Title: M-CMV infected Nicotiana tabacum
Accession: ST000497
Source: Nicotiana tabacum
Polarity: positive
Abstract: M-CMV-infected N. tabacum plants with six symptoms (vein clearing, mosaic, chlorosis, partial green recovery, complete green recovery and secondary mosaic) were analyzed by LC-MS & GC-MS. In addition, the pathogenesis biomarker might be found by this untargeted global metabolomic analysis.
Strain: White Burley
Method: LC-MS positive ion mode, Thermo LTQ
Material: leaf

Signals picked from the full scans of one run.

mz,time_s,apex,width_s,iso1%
146.1,228,1.2e4,60,-
225.1,228,3.4e4,3,-
160.2,228,1.5e4,27,-
88.1,229,3.1e4,60,-
374.5,229,2.8e4,3,-
375.4,229,1.5e4,7,-
491.4,229,1.2e4,4,-
125.0,229,1.1e4,23,-
423.5,229,3.7e4,3,-
424.3,229,2.4e4,1,-
262.2,229,1.7e4,3,-
315.4,229,1.6e4,3,-
80.2,229,1.3e4,6,-
267.2,229,1.3e4,14,-
852.8,229,1.2e4,3,-
415.3,229,1.2e4,5,-
269.3,229,1.1e4,15,-
443.4,229,1.1e4,4,-
299.1,230,5.7e4,2,-
172.1,230,4.9e4,2,-
300.1,230,3.2e4,2,-
580.2,230,1.7e4,3,-
283.3,230,1.7e4,3,-
489.5,230,1.2e4,5,-
450.4,230,1.1e4,5,-
431.0,230,1.1e4,4,-
149.1,230,5.7e4,3,-
166.2,230,3.3e4,2,-
298.3,230,2.8e4,2,-
463.2,230,1.8e4,4,-
533.9,230,1.5e4,2,-
246.2,230,1.4e4,7,-
179.4,230,4.0e4,3,-
185.1,230,3.5e4,33,-
273.2,230,1.2e4,2,-
186.1,231,3.5e4,60,-
129.1,231,1.7e4,60,-
251.2,231,1.6e4,3,-
257.2,231,1.3e4,5,-
463.5,231,1.2e4,9,-
378.1,231,4.5e4,2,39
377.2,231,2.9e4,2,-
258.2,231,2.4e4,3,-
361.4,231,2.3e4,2,-
383.4,231,2.3e4,2,-
376.3,231,2.2e4,3,-
345.3,231,2.0e4,2,-
360.4,231,1.6e4,3,-
346.3,231,1.6e4,3,-
148.1,231,1.2e4,32,-
462.4,231,1.1e4,5,-
319.2,232,3.9e4,2,-
259.2,232,3.4e4,2,-
956.2,232,2.1e4,2,49
382.3,232,1.5e4,3,-
359.4,232,1.5e4,3,-
555.5,232,1.2e4,4,-
260.2,232,1.2e4,3,-
403.4,232,1.1e4,4,-
538.3,232,1.1e4,7,-
445.3,232,3.9e4,3,-
239.3,232,3.3e4,3,-
446.2,232,2.1e4,4,-
505.4,232,1.4e4,2,-
956.8,232,1.2e4,4,-
519.2,232,1.2e4,7,-
504.4,232,1.1e4,8,-
437.4,232,1.1e4,6,-
389.4,233,3.1e4,2,-
390.5,233,1.9e4,5,-
397.4,233,1.4e4,3,-
837.9,233,1.3e4,3,-
821.2,234,4.5e4,2,54
823.3,234,2.7e4,2,50
316.2,234,1.8e4,3,-
843.6,234,1.4e4,3,-
313.3,234,1.3e4,3,-
501.4,234,1.3e4,3,-
479.4,234,4.9e4,3,30
474.0,234,4.9e4,2,26
195.2,235,6.2e4,3,-
373.2,235,3.2e4,2,-
395.4,235,2.7e4,3,-
456.6,235,2.2e4,4,-
478.6,235,1.7e4,2,-
171.2,235,5.7e4,3,-
476.5,235,3.6e4,3,-
477.5,235,3.1e4,2,-
250.1,235,2.5e4,2,-
518.3,235,1.5e4,11,-
233.2,236,4.0e4,3,-
467.6,236,3.7e4,2,26
193.2,236,1.8e4,3,-
243.2,236,1.1e4,2,-
319.2,236,3.6e4,2,-
363.3,236,1.6e4,3,-
293.4,236,1.6e4,5,-
468.1,236,1.4e4,4,-
362.3,237,2.3e4,2,-
90.1,237,1.9e4,62,-
338.3,237,1.9e4,2,-
94.1,237,1.8e4,84,-
451.3,237,1.2e4,3,-
433.4,237,2.8e4,2,41
411.4,237,1.9e4,2,-
361.4,237,1.3e4,4,-
352.2,237,1.1e4,5,-
355.3,237,3.7e4,2,-
356.3,237,3.0e4,2,-
333.2,237,2.4e4,2,-
351.3,237,1.9e4,2,-
548.6,237,1.6e4,2,-
357.3,237,1.6e4,3,-
334.3,237,1.3e4,4,-
310.2,237,1.2e4,3,-
189.2,238,4.3e4,3,-
105.2,238,3.8e4,5,-
238.2,238,3.1e4,2,-
306.1,238,2.1e4,2,-
489.5,238,3.0e4,2,-
396.4,238,1.3e4,2,-
408.4,238,1.2e4,4,-
463.3,239,4.5e4,3,47
303.4,239,4.3e4,3,-
322.2,239,1.5e4,4,-
441.3,240,6.5e4,2,30
626.2,240,6.4e4,2,49
625.1,240,6.4e4,2,-
463.5,240,5.9e4,3,36
320.1,240,4.7e4,2,-
604.2,240,2.7e4,2,57
603.2,240,2.7e4,3,-
602.2,240,1.3e4,4,-
318.4,240,4.9e4,2,-
262.1,240,2.6e4,2,-
323.4,240,2.3e4,3,-
624.4,240,1.6e4,2,-
570.3,240,1.6e4,2,-
473.6,240,1.5e4,12,-
623.7,240,1.2e4,4,-
462.5,240,1.2e4,2,-
212.0,240,4.4e4,2,-
221.3,240,2.3e4,2,-
362.4,240,1.8e4,4,-
602.7,240,1.3e4,3,-
155.1,240,1.2e4,35,-
264.2,241,3.1e4,2,-
394.4,241,1.5e4,5,-
285.3,241,1.2e4,5,-
290.1,241,1.2e4,3,-
265.2,241,1.1e4,2,-
282.2,241,3.1e4,2,-
511.5,241,2.9e4,2,27
839.4,241,1.6e4,1,70
226.3,241,1.5e4,4,-
449.3,241,1.2e4,3,-
457.4,241,1.2e4,3,-
287.1,242,3.4e4,3,-
225.2,242,3.2e4,3,-
346.2,242,2.8e4,2,-
247.1,242,2.3e4,3,-
366.3,242,1.9e4,3,-
246.1,242,1.9e4,3,-
229.2,242,1.1e4,6,-
224.1,242,2.9e4,3,-
308.3,242,2.6e4,3,-
414.5,242,1.6e4,6,-
416.5,242,1.2e4,5,-
86.3,243,2.6e4,14,-
340.4,243,2.3e4,5,-
334.3,243,2.3e4,3,-
454.4,243,1.9e4,7,48
526.3,243,1.6e4,4,46
524.5,243,1.5e4,6,-
579.8,243,1.2e4,2,-
523.4,243,1.2e4,8,-
529.5,243,1.1e4,10,-
533.7,243,1.1e4,9,-
459.3,243,5.0e4,2,27
481.5,243,3.1e4,2,48
413.4,243,2.6e4,4,-
578.9,243,1.5e4,4,-
473.3,243,1.2e4,5,-
373.4,244,1.4e4,3,-
534.3,244,1.3e4,3,-
844.9,244,1.3e4,4,-
876.2,244,1.1e4,2,80
369.4,244,1.1e4,6,-
805.4,244,2.9e4,1,25
822.5,244,2.5e4,5,-
292.3,244,2.3e4,7,-
700.3,244,2.1e4,5,-
627.4,244,2.3e4,2,-
192.1,244,1.8e4,6,-
622.4,244,1.1e4,3,-
404.4,245,2.4e4,4,-
147.1,245,1.7e4,61,-
536.2,245,1.3e4,12,-
327.3,245,1.3e4,2,-
868.8,245,4.7e4,2,56
